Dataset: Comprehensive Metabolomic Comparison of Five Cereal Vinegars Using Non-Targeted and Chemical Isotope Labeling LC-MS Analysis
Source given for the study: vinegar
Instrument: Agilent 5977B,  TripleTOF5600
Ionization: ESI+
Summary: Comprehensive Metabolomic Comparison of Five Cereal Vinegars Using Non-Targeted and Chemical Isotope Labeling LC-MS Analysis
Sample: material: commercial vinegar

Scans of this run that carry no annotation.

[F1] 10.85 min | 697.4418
70.0682 (6), 183.1467 (28), 211.1434 (21), 229.1572 (12), 245.1236 (8), 342.2363 (100), 355.1461 (3), 435.1385 (6), 452.1045 (6), 453.1313 (4), 453.1899 (7), 607.2225 (3), 679.2418 (13), 679.2944 (7)

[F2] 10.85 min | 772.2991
240.0668 (3), 283.0697 (3), 284.0628 (6), 299.0454 (14), 301.0660 (4), 384.1346 (4), 399.0830 (3), 466.1815 (3), 482.1461 (3), 484.1712 (5), 510.1731 (7), 527.2068 (3), 528.1753 (100), 543.1917 (4)

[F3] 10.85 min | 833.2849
298.0613 (3), 299.0487 (83), 301.0665 (6), 345.0506 (91), 346.0692 (3), 459.2165 (13), 460.1983 (5), 460.2137 (4), 543.1676 (100), 589.1234 (7), 589.1724 (23), 589.2114 (6), 787.2612 (4), 833.2855 (20)

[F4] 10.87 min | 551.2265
261.0980 (4), 289.0915 (24), 297.1099 (3), 307.1058 (4), 351.1068 (4), 386.1425 (5), 442.1521 (4), 442.1751 (2), 505.2162 (2), 513.2096 (4), 515.2297 (3), 531.5140 (2), 533.1438 (2), 533.2123 (100)

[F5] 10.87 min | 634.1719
173.1186 (20), 201.1131 (18), 298.0403 (14), 299.0443 (42), 300.0534 (15), 301.0372 (11), 314.0356 (9), 344.0450 (100), 345.0534 (22), 389.6706 (10), 390.0507 (31), 451.1038 (16), 542.1600 (68), 588.1706 (27)

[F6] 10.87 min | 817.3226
213.1168 (1), 242.0144 (3), 283.0757 (60), 301.0700 (1), 301.0888 (3), 328.0459 (1), 329.0806 (100), 347.0983 (1), 527.1892 (26), 573.1514 (1), 573.2000 (27), 799.2551 (2), 799.3423 (2), 817.3325 (3)

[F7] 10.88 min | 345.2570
72.0827 (13), 73.0859 (4), 86.0979 (24), 87.1011 (13), 91.0552 (7), 166.9915 (4), 185.1638 (16), 186.1683 (17), 213.1602 (4), 214.1610 (8), 271.0491 (9), 299.0471 (100), 301.0610 (9), 317.0585 (3)

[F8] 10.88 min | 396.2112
137.0642 (3), 184.0631 (6), 212.0872 (5), 231.0720 (40), 239.1022 (6), 249.0854 (100), 283.1276 (31), 304.0494 (4), 325.1615 (4), 325.1802 (14), 350.1389 (3), 350.1583 (4), 378.1434 (6), 378.1918 (8)

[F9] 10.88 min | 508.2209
120.0811 (4), 142.0430 (2), 154.0760 (3), 190.0556 (2), 201.1412 (3), 204.0730 (2), 217.1368 (2), 218.0672 (2), 245.1266 (16), 263.2607 (3), 264.1021 (100), 281.0603 (2), 282.1168 (2), 283.0758 (70)

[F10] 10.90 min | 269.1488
69.0742 (6), 70.0668 (39), 97.0648 (7), 98.1004 (7), 138.1312 (4), 139.0854 (100), 144.1000 (42), 152.0761 (7), 153.9952 (11), 166.1207 (10), 167.0810 (44), 223.1418 (12), 251.1335 (5), 251.1453 (11)

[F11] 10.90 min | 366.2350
140.0670 (2), 154.0467 (3), 154.0837 (6), 164.0722 (5), 235.0973 (3), 253.1520 (32), 263.1791 (2), 267.1207 (6), 267.1373 (6), 295.1580 (5), 320.0860 (2), 322.1750 (2), 348.0923 (2), 366.2298 (100)

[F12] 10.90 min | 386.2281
70.0686 (8), 86.0978 (6), 120.0809 (9), 144.1012 (28), 154.0727 (7), 215.1362 (6), 243.1232 (7), 245.1230 (18), 264.1019 (71), 271.0525 (9), 283.0744 (100), 299.0476 (81), 301.0607 (9), 345.0562 (10)

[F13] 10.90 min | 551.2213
241.0867 (2), 244.0734 (2), 261.0930 (4), 283.0725 (5), 289.0915 (22), 307.1029 (3), 351.1113 (2), 368.1337 (2), 413.1528 (3), 442.1541 (6), 457.2156 (2), 515.2014 (2), 533.2097 (100), 551.2167 (17)

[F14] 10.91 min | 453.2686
70.0670 (13), 72.0823 (9), 116.0722 (9), 188.0383 (7), 213.1235 (100), 245.1257 (6), 247.0407 (8), 289.0966 (5), 312.1962 (13), 321.0680 (7), 336.1570 (4), 394.1104 (21), 412.1092 (14), 412.1349 (17)

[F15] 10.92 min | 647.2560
155.0703 (30), 167.0721 (14), 175.0743 (51), 201.0554 (21), 213.1259 (13), 219.0647 (100), 231.0638 (43), 245.1276 (90), 274.1279 (7), 301.1120 (20), 385.1226 (33), 403.1425 (32), 629.2623 (9), 647.2635 (15)

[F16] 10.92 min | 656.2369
188.0381 (6), 247.0380 (10), 261.0132 (4), 265.0511 (6), 279.0258 (4), 301.0873 (3), 321.0777 (2), 339.0948 (6), 350.1245 (4), 368.1309 (13), 394.1068 (61), 412.1184 (100), 638.2852 (5), 656.2456 (45)

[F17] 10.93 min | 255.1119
115.0559 (8), 140.0489 (8), 154.0632 (18), 167.0676 (12), 168.0669 (19), 169.0765 (6), 181.0760 (28), 182.0809 (12), 193.0777 (10), 207.0891 (4), 208.0978 (5), 209.1063 (100), 237.1006 (53), 255.1149 (13)

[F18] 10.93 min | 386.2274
70.0673 (11), 72.0823 (7), 120.0819 (8), 144.1019 (30), 152.0738 (9), 181.0947 (9), 236.0745 (10), 245.1365 (19), 264.1023 (42), 271.0627 (8), 283.0754 (49), 299.0477 (100), 345.0463 (14), 368.1459 (9)

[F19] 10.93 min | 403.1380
115.0566 (7), 140.0491 (11), 143.0499 (9), 144.0579 (9), 155.0704 (17), 160.0514 (44), 167.0692 (14), 173.0631 (7), 175.0744 (100), 201.0532 (31), 219.0639 (51), 231.0623 (32), 241.0871 (9), 301.1048 (8)

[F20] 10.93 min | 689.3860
86.0976 (16), 132.1023 (5), 157.1337 (74), 166.0856 (5), 185.1289 (78), 209.0912 (6), 245.1751 (4), 245.1974 (6), 316.1369 (4), 316.2221 (100), 374.1800 (10), 374.2380 (6), 398.1147 (5), 399.1400 (5)

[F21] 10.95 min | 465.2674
72.0843 (10), 86.0983 (14), 119.0480 (7), 120.0838 (10), 136.0755 (39), 190.0468 (7), 219.0950 (10), 219.1509 (9), 235.1496 (12), 247.1519 (15), 287.1404 (11), 295.1693 (22), 334.1750 (11), 465.2637 (100)

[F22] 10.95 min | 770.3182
231.0736 (4), 249.0836 (8), 250.0860 (2), 379.1316 (1), 395.2221 (1), 395.8872 (2), 396.1521 (90), 396.2128 (1), 397.1547 (100), 770.3147 (24)

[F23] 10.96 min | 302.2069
79.0545 (1), 86.0971 (100), 103.0579 (2), 107.0550 (1), 132.1015 (10), 136.0761 (3), 143.1169 (93), 171.1135 (8), 210.0503 (1), 228.0976 (1), 245.1779 (3), 256.1331 (2), 284.1267 (4), 284.1925 (1)

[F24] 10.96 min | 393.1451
70.0668 (44), 99.0462 (24), 120.0813 (100), 136.0746 (23), 166.0863 (30), 181.0992 (32), 188.0346 (29), 200.1040 (32), 209.0978 (22), 247.0386 (78), 339.0859 (28), 356.1552 (23), 368.1365 (51), 393.1435 (92)

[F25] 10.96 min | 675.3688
70.0659 (4), 86.0968 (10), 132.1063 (12), 143.1179 (86), 166.0876 (14), 171.1127 (66), 181.0995 (4), 209.0932 (14), 302.2064 (100), 336.1969 (7), 374.1722 (23), 396.1541 (6), 397.1685 (6), 639.2441 (4)

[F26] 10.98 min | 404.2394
86.0611 (55), 86.0992 (25), 114.0602 (7), 132.0668 (67), 144.1035 (11), 159.0738 (6), 201.0537 (14), 227.1378 (9), 245.1522 (100), 245.1907 (10), 273.1457 (37), 328.1347 (23), 386.2019 (11), 404.2414 (21)

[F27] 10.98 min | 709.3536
86.0979 (12), 120.0815 (3), 143.1192 (3), 144.1018 (3), 166.0871 (24), 171.1106 (15), 177.1051 (4), 213.1205 (4), 223.1063 (23), 257.1861 (3), 291.1697 (3), 336.1919 (100), 374.1672 (6), 709.3445 (12)

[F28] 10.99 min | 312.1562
81.0361 (25), 84.0877 (20), 152.0566 (27), 152.0686 (78), 161.0987 (28), 162.0961 (35), 209.0858 (16), 230.1075 (33), 231.1030 (100), 231.1261 (17), 249.0787 (17), 268.1475 (27), 294.1248 (28), 294.1768 (38)

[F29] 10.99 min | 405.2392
86.0617 (24), 132.0605 (47), 145.0280 (37), 167.0743 (64), 177.0585 (60), 181.0492 (27), 211.1141 (57), 221.0772 (24), 246.1589 (100), 273.1391 (29), 274.1381 (29), 364.0984 (44), 387.1480 (23), 387.1988 (34)

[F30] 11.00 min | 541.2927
70.0682 (20), 86.0966 (19), 120.0834 (18), 144.0973 (71), 252.0991 (17), 257.1848 (100), 325.1430 (19), 337.1745 (20), 412.1381 (27), 426.2002 (55), 513.1422 (24), 523.1182 (49), 523.2231 (12), 523.2877 (31)

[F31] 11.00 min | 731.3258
188.0829 (5), 211.0965 (3), 257.1842 (11), 272.1022 (6), 357.0969 (7), 358.1466 (4), 358.1731 (100), 396.1402 (25), 396.1642 (12), 499.1912 (5), 598.2788 (3)

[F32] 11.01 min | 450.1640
70.0705 (28), 176.0712 (44), 178.0543 (44), 192.1097 (46), 245.1145 (52), 247.1463 (52), 291.1865 (42), 318.1535 (44), 347.2106 (46), 360.1528 (31), 386.1815 (33), 404.1542 (100), 432.2155 (52), 450.1653 (79)

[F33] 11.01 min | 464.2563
70.0716 (48), 177.0933 (36), 181.1048 (36), 217.1293 (60), 218.1407 (60), 222.1196 (30), 261.1031 (44), 275.1661 (45), 319.1335 (36), 333.1065 (74), 418.1461 (42), 429.1184 (56), 446.1034 (43), 446.1779 (100)

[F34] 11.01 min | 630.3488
70.0682 (2), 86.0968 (4), 136.0813 (2), 144.1029 (58), 224.0621 (1), 224.0781 (2), 240.0993 (5), 257.1849 (100), 285.0972 (2), 368.1575 (6), 515.2188 (6), 612.2180 (5), 630.3397 (2), 630.3551 (6)

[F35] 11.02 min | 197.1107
70.0655 (5), 77.0419 (5), 91.0560 (4), 105.0731 (4), 115.0532 (5), 127.0526 (11), 133.0992 (3), 140.0461 (6), 153.0617 (7), 154.0635 (24), 155.0761 (10), 167.0623 (7), 181.0765 (39), 182.0824 (100)

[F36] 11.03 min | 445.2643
72.0837 (53), 84.0834 (16), 130.0864 (17), 187.1052 (55), 198.0744 (13), 215.1008 (100), 229.1255 (20), 231.1710 (61), 283.1642 (13), 314.1720 (20), 341.0023 (42), 381.2111 (15), 427.1350 (12), 427.2109 (27)

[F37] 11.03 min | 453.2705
70.0685 (19), 72.0839 (14), 130.0852 (8), 137.0757 (9), 144.1025 (10), 211.1007 (7), 213.1211 (100), 219.1180 (10), 257.1864 (6), 289.0628 (9), 312.1891 (14), 340.1390 (9), 435.1632 (6), 438.1315 (8)

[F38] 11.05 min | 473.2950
70.0670 (28), 86.0983 (33), 116.0719 (8), 120.0785 (7), 120.0867 (9), 144.1009 (36), 213.1220 (100), 217.1388 (7), 233.1638 (6), 243.1783 (11), 261.1413 (20), 271.1593 (17), 326.2134 (10), 358.1552 (11)

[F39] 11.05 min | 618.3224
70.0684 (4), 144.1040 (5), 217.1309 (7), 243.1022 (5), 257.1840 (12), 281.1137 (5), 310.1764 (4), 390.1603 (3), 487.1882 (4), 487.2218 (13), 572.1033 (4), 600.1506 (6), 600.2953 (10), 618.3209 (100)

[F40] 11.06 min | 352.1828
103.0549 (5), 130.0541 (8), 140.0290 (15), 160.0884 (4), 193.0631 (4), 193.0881 (7), 217.0703 (5), 239.0982 (68), 246.1276 (5), 282.1535 (9), 306.1405 (5), 306.1818 (5), 337.1161 (4), 352.1854 (100)

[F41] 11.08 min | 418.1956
70.0679 (24), 132.0765 (24), 178.0875 (100), 186.0937 (22), 203.0681 (27), 213.1230 (70), 275.1341 (41), 275.1460 (31), 303.1299 (20), 355.1780 (18), 356.1894 (18), 400.1758 (42), 400.1927 (21), 418.1945 (26)

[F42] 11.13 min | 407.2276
84.0474 (27), 86.0971 (100), 120.0831 (42), 166.0842 (73), 186.0928 (22), 208.0986 (18), 225.1219 (43), 230.1209 (31), 231.1156 (53), 242.1473 (88), 276.1162 (34), 276.1378 (78), 277.1117 (94), 319.1448 (29)

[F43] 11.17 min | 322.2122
123.0912 (3), 137.1063 (2), 149.1079 (4), 151.1222 (6), 161.0613 (2), 163.1232 (22), 164.1291 (10), 191.1160 (7), 208.1441 (6), 209.1266 (4), 220.1403 (4), 234.1608 (2), 276.2034 (64), 322.2107 (100)

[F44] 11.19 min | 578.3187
70.0667 (5), 86.1017 (8), 217.1305 (20), 221.1110 (14), 231.0659 (6), 245.1288 (30), 358.2079 (21), 415.2061 (8), 441.2505 (8), 459.2560 (16), 507.1888 (6), 542.3187 (7), 560.1693 (9), 578.3125 (100)

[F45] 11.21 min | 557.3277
86.0952 (7), 155.0798 (18), 187.1442 (8), 240.1615 (11), 268.1689 (11), 295.1607 (5), 311.1229 (6), 351.2033 (4), 351.2284 (6), 369.2103 (9), 442.2160 (5), 464.2823 (16), 482.2811 (31), 557.3212 (100)

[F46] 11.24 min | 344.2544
55.0584 (4), 57.0581 (3), 69.0721 (12), 70.0675 (3), 72.0832 (45), 86.0982 (100), 132.1018 (5), 182.0591 (3), 185.0809 (6), 185.1655 (96), 212.1549 (2), 213.1596 (28), 231.1697 (25), 327.0819 (5)

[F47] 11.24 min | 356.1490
70.0649 (8), 147.0391 (8), 164.0690 (8), 164.1078 (30), 176.0645 (11), 181.0810 (13), 192.1012 (100), 206.0907 (8), 216.1068 (7), 226.0712 (16), 248.0907 (9), 310.1094 (7), 310.1393 (7), 328.1730 (10)

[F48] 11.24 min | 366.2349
86.0982 (67), 120.0818 (43), 128.1128 (10), 154.0880 (21), 166.0863 (80), 173.1293 (37), 201.1200 (32), 207.1139 (29), 235.1106 (24), 249.1199 (14), 251.1163 (17), 253.1195 (100), 253.1569 (34), 366.2298 (84)

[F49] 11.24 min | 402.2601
69.0735 (6), 76.0434 (8), 86.0955 (29), 98.0943 (11), 116.0723 (7), 144.1022 (100), 146.1109 (7), 150.0521 (7), 188.0755 (8), 203.0689 (10), 255.1780 (9), 257.1836 (36), 285.1645 (15), 384.1042 (11)

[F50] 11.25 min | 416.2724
70.0684 (18), 98.0959 (9), 126.0890 (8), 144.1008 (100), 154.0852 (6), 178.0844 (6), 182.1527 (5), 200.1348 (10), 239.1668 (14), 239.1777 (15), 245.1586 (13), 246.1163 (6), 285.1792 (6), 398.1741 (12)

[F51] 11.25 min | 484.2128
72.0834 (31), 86.0985 (30), 157.1293 (30), 183.1122 (26), 183.1459 (41), 203.1371 (18), 211.1438 (44), 270.1833 (46), 282.1441 (20), 282.1866 (25), 291.1287 (35), 341.2499 (21), 387.1139 (18), 484.2184 (100)

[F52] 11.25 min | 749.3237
329.1337 (3), 362.1288 (2), 362.1472 (2), 382.1649 (6), 406.1911 (4), 413.1268 (2), 479.2548 (1), 505.2028 (3), 602.2478 (17), 602.2849 (2), 634.2972 (2), 731.1644 (2), 731.2740 (2), 749.3153 (100)

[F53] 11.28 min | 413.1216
70.0671 (67), 98.0590 (36), 144.0764 (51), 173.0674 (41), 173.0908 (50), 209.0569 (42), 228.1087 (34), 239.0616 (100), 239.0764 (56), 257.0779 (36), 265.0517 (95), 311.1480 (32), 378.1499 (44), 395.1768 (49)

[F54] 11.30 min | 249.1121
115.0539 (93), 127.0542 (37), 128.0622 (99), 129.0692 (58), 141.0696 (100), 144.0556 (52), 145.0645 (25), 157.0643 (48), 159.0780 (47), 170.0722 (32), 171.0449 (32), 187.0772 (34), 204.0765 (28), 249.1101 (80)

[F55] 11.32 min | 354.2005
69.0714 (14), 70.0677 (21), 86.0978 (83), 125.0669 (43), 128.1068 (100), 153.1047 (39), 156.0977 (43), 181.0887 (20), 192.1117 (15), 199.1089 (27), 205.0993 (16), 269.0901 (22), 308.0849 (14), 336.1284 (45)

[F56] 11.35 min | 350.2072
69.0728 (7), 86.0981 (100), 120.0812 (44), 131.0462 (7), 132.1001 (9), 157.1333 (42), 166.0852 (50), 170.0625 (6), 185.1162 (6), 185.1293 (28), 191.1173 (13), 212.0676 (4), 237.1184 (45), 304.1182 (5)

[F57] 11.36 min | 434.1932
70.0671 (28), 120.0833 (13), 127.0467 (6), 148.0793 (9), 162.0736 (12), 208.1033 (9), 245.1119 (100), 257.0993 (12), 275.1343 (9), 298.1086 (6), 370.1724 (10), 416.1788 (20), 416.2022 (17), 434.1938 (10)

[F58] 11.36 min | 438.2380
119.0476 (14), 147.0437 (100), 157.0645 (8), 159.0793 (16), 203.1106 (7), 204.0719 (10), 204.1028 (64), 219.1127 (8), 231.0871 (7), 249.1114 (81), 292.2048 (64), 420.2185 (15), 421.2056 (8), 438.2350 (90)

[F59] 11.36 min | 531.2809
70.0676 (9), 120.0883 (6), 132.0835 (11), 144.1036 (11), 167.0784 (9), 178.0848 (22), 213.1210 (100), 247.1223 (10), 269.1483 (16), 271.1496 (12), 313.1532 (26), 465.2198 (10), 511.2382 (7), 531.2759 (13)

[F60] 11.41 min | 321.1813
55.9358 (19), 70.0658 (72), 77.0352 (22), 96.0459 (96), 119.0480 (21), 142.0903 (76), 144.0961 (69), 147.0847 (23), 148.0860 (23), 177.0612 (34), 198.0912 (27), 211.0954 (28), 226.1284 (58), 303.1383 (100)

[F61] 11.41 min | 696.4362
73.0664 (5), 147.1007 (34), 295.1626 (4), 340.1948 (4), 392.2007 (3), 423.2449 (3), 424.2704 (3), 441.2641 (5), 515.3104 (12), 579.2887 (4), 587.3406 (5), 587.3627 (25), 678.2780 (9), 679.4125 (100)

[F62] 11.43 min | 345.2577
55.0590 (7), 69.0738 (10), 70.0733 (6), 72.0827 (51), 73.0853 (13), 86.0974 (88), 87.1016 (44), 185.1658 (53), 186.1675 (100), 213.1580 (19), 214.1625 (32), 231.1635 (7), 232.1723 (29), 327.1078 (5)

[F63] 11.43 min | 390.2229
72.0461 (17), 86.0975 (29), 118.0519 (27), 144.1023 (10), 194.0648 (7), 201.1242 (7), 231.1323 (100), 252.9737 (9), 259.1284 (14), 266.9966 (11), 269.0089 (9), 330.1599 (7), 357.0490 (6), 357.0699 (10)

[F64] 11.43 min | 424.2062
97.0301 (3), 110.0714 (5), 120.0790 (5), 152.0368 (45), 152.0729 (7), 180.0843 (10), 213.1272 (10), 236.0589 (3), 237.1278 (5), 265.1169 (9), 265.1572 (11), 281.1497 (12), 293.1630 (5), 424.2087 (100)

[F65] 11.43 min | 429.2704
70.0674 (47), 86.0980 (26), 157.0972 (31), 167.0817 (34), 173.1259 (35), 185.0921 (41), 201.1257 (14), 245.1818 (25), 257.0669 (10), 280.1641 (21), 296.1576 (12), 298.1714 (24), 332.2333 (13), 429.2657 (100)

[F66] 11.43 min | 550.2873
70.0674 (7), 72.0827 (6), 171.1133 (16), 181.0873 (9), 199.1044 (13), 253.1196 (12), 263.1325 (13), 280.1754 (9), 352.1877 (6), 361.1913 (6), 364.2392 (6), 432.1832 (7), 469.1654 (9), 550.2936 (100)

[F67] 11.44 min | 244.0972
78.0377 (10), 115.0490 (9), 151.0530 (13), 152.0606 (38), 153.0640 (11), 165.0571 (30), 166.0611 (11), 167.0723 (23), 178.0631 (17), 180.0790 (43), 181.0921 (10), 211.0608 (52), 224.0649 (15), 226.0867 (100)

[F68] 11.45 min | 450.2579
84.0836 (10), 126.0900 (25), 136.0788 (7), 144.1044 (9), 194.0794 (8), 238.1024 (9), 239.1750 (100), 248.1350 (6), 256.0874 (6), 267.1700 (28), 285.1711 (7), 404.1021 (6), 432.2357 (18), 432.2583 (21)

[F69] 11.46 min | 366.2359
69.0324 (2), 91.0567 (2), 120.0826 (7), 136.0742 (3), 150.0523 (2), 154.0858 (7), 162.0568 (2), 205.0952 (2), 223.1466 (3), 249.0856 (2), 249.1669 (3), 253.1552 (38), 348.1517 (5), 366.2337 (100)

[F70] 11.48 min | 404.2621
194.0711 (17), 205.0660 (13), 222.0677 (28), 235.0755 (11), 237.0928 (50), 250.0621 (18), 263.0710 (15), 265.0844 (100), 282.0869 (12), 291.0643 (22), 297.1138 (69), 308.0678 (12), 323.0935 (52), 341.0997 (60)

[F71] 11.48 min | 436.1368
109.0537 (3), 120.0442 (4), 149.0229 (2), 164.0714 (5), 214.0888 (3), 241.0677 (3), 241.0781 (2), 242.0805 (9), 244.0893 (2), 256.0967 (11), 257.1040 (13), 299.0792 (2), 418.2426 (3), 436.1375 (100)

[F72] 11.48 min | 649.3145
197.1365 (6), 253.1097 (6), 296.1586 (7), 306.1264 (6), 351.1998 (8), 379.1983 (44), 397.2137 (15), 450.2322 (35), 468.2324 (9), 468.2558 (8), 631.1705 (7), 631.2650 (8), 631.3274 (10), 649.3134 (100)

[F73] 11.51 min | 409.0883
86.0966 (22), 120.0876 (30), 136.0739 (27), 137.0709 (14), 166.0898 (20), 187.1533 (16), 256.0935 (19), 266.1501 (19), 296.1336 (33), 363.0634 (100), 363.1671 (30), 391.0661 (38), 391.0882 (23), 391.1161 (23)

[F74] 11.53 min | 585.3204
133.0601 (18), 169.0577 (21), 216.1039 (13), 226.1162 (13), 244.0933 (100), 257.1882 (16), 311.1267 (15), 357.1761 (94), 442.2646 (12), 470.2495 (86), 470.2927 (11), 567.1870 (18), 567.2366 (35), 585.3278 (32)

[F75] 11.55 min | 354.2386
70.0679 (79), 86.0993 (14), 98.0607 (9), 126.0570 (4), 144.1017 (75), 167.1550 (3), 183.1510 (33), 211.1426 (34), 235.0741 (3), 236.1008 (6), 241.1545 (100), 242.0770 (2), 336.1902 (5), 354.2378 (15)

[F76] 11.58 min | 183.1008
55.9384 (34), 56.9446 (98), 65.0406 (17), 67.0537 (18), 77.0401 (82), 79.0559 (23), 80.9757 (25), 91.0533 (100), 96.9346 (17), 97.9648 (13), 98.9871 (13), 115.0566 (9), 140.0500 (10), 168.0724 (11)

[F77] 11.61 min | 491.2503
70.0673 (12), 98.0572 (8), 136.0783 (11), 183.1467 (12), 211.1444 (16), 217.1314 (11), 245.1417 (6), 263.1299 (10), 281.1110 (14), 378.1582 (27), 378.1764 (8), 473.1587 (16), 473.2570 (6), 491.2437 (100)

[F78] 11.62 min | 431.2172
72.0838 (27), 86.0991 (27), 137.0622 (37), 144.0995 (37), 165.0515 (14), 170.0561 (18), 189.1256 (31), 236.1327 (65), 250.1436 (39), 253.1488 (18), 267.1705 (55), 358.1495 (25), 413.1678 (18), 431.2144 (100)

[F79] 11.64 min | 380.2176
86.0972 (4), 96.0452 (7), 136.0393 (18), 154.0885 (5), 172.0993 (5), 221.0722 (3), 221.1264 (82), 249.0708 (5), 249.1268 (5), 267.1313 (17), 267.1426 (4), 285.1792 (11), 362.1830 (6), 380.2149 (100)

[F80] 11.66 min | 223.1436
73.0502 (11), 115.0045 (5), 119.0002 (9), 133.0140 (12), 135.0927 (5), 149.1058 (8), 162.9704 (16), 164.9866 (11), 177.1382 (18), 189.0250 (8), 191.0030 (100), 207.0345 (97), 209.0201 (7), 223.1442 (6)

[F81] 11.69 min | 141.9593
55.0569 (17), 55.9368 (84), 56.9448 (100), 69.0341 (4), 71.9314 (8), 72.9440 (8), 86.0634 (13)

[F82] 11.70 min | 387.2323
86.0979 (78), 183.0642 (69), 194.0900 (71), 209.0623 (78), 227.0675 (41), 242.1242 (95), 251.1007 (43), 265.0870 (66), 267.0266 (44), 297.1088 (52), 325.1161 (37), 341.1548 (100), 369.1429 (52), 369.1835 (52)

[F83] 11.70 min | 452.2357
70.0659 (16), 71.0684 (7), 208.0990 (8), 212.1538 (7), 238.1090 (11), 241.1419 (9), 241.1591 (12), 242.1543 (28), 305.1564 (10), 305.1848 (24), 339.2071 (13), 351.1956 (13), 390.2314 (12), 452.2315 (100)

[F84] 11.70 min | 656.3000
70.0664 (8), 110.0721 (8), 146.0503 (4), 162.1015 (4), 334.1905 (16), 362.1678 (19), 362.1971 (5), 432.2053 (7), 463.2267 (4), 491.2065 (17), 594.2103 (4), 638.2221 (4), 638.2471 (4), 656.3024 (100)

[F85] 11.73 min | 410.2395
110.0717 (100), 137.0669 (37), 161.0594 (63), 203.0701 (28), 225.0953 (26), 233.1375 (34), 251.1463 (55), 253.0841 (48), 269.1673 (54), 279.1407 (45), 285.1178 (39), 327.1186 (83), 392.2264 (31), 410.2372 (92)

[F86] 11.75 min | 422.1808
144.0580 (7), 145.0648 (5), 157.0650 (6), 159.0803 (12), 173.0577 (6), 185.0570 (8), 187.0763 (9), 203.0703 (8), 204.0775 (14), 217.0829 (10), 231.0665 (5), 233.0742 (6), 263.0901 (100), 281.0981 (12)

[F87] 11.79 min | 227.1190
115.0558 (14), 127.0519 (5), 140.0507 (16), 153.0580 (4), 154.0642 (18), 167.0623 (12), 168.0691 (24), 169.0724 (8), 181.0739 (18), 193.0780 (16), 206.0777 (4), 207.0896 (4), 208.0942 (3), 209.1060 (100)

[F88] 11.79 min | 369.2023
155.0810 (14), 156.0841 (16), 158.1026 (9), 181.0523 (7), 196.0807 (6), 201.1096 (9), 235.1360 (7), 265.0524 (8), 308.0537 (6), 310.1443 (12), 310.1613 (26), 351.1200 (14), 352.1799 (11), 369.1978 (100)

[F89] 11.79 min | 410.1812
136.0440 (24), 137.0621 (41), 147.0454 (46), 149.0586 (37), 161.0614 (76), 175.0758 (27), 203.0696 (66), 221.0717 (33), 253.0848 (33), 285.1125 (100), 297.1135 (25), 327.1196 (100), 345.1360 (34), 357.1343 (25)

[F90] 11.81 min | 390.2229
86.1025 (10), 98.1005 (16), 118.0518 (11), 144.1036 (100), 145.0666 (9), 186.1159 (15), 219.1409 (13), 231.1341 (71), 259.1293 (18), 269.0047 (11), 293.1019 (9), 344.1945 (20), 357.0488 (12), 372.1984 (60)

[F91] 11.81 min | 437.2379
69.0725 (9), 86.0978 (100), 120.0845 (11), 131.0812 (26), 159.0754 (22), 166.0839 (12), 187.1417 (10), 227.1413 (15), 254.1472 (15), 272.1613 (28), 279.1694 (39), 419.2119 (8), 419.2480 (8), 437.2361 (71)
